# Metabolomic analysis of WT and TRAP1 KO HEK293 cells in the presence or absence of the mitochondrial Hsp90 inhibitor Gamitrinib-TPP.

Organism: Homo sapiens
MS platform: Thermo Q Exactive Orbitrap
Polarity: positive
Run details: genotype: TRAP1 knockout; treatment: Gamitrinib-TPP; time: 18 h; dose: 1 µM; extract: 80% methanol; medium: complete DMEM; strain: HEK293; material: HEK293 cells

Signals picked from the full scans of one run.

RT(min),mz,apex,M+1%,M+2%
0.32,115.123,4.6e4,-,-
0.34,152.071,3.5e4,-,-
0.43,117.115,1.5e4,-,-
0.59,152.071,3.9e4,-,-
1.10,89.115,2.3e4,-,-
1.14,152.071,4.1e4,-,-
1.25,242.223,4.6e4,-,-
1.34,114.128,3.5e4,-,-
1.36,175.123,1.7e4,-,-
1.43,149.082,1.4e4,-,-
1.81,168.946,2.2e4,-,-
1.86,161.107,1.8e4,-,-
1.90,160.901,1.4e4,-,-
1.94,638.337,4.3e4,-,-
1.94,684.203,2.6e4,50,-
1.94,766.561,2.5e4,-,-
1.94,654.331,2.2e4,-,-
1.94,758.221,2.1e4,70,-
1.94,548.300,1.7e4,-,-
1.97,680.480,1.9e5,44,11
1.97,103.075,3.4e4,-,-
1.99,556.369,1.7e5,35,-
1.99,572.364,1.3e5,29,-
1.99,663.453,1.0e5,68,21
1.99,630.406,8.9e4,-,-
1.99,644.421,8.4e4,44,-
1.99,658.437,5.3e4,-,-
1.99,614.411,5.0e4,-,-
1.99,688.447,3.5e4,52,-
1.99,702.463,2.7e4,-,-
1.99,674.431,2.4e4,-,-
1.99,125.082,2.4e4,-,-
1.99,570.385,2.1e4,-,-
1.99,658.509,2.0e4,-,-
2.01,586.379,2.2e5,36,-
2.01,600.395,1.5e5,36,-
2.01,454.301,1.5e5,22,-
2.01,354.303,9.8e4,-,-
2.01,512.343,5.7e4,26,-
2.01,620.436,4.5e4,-,-
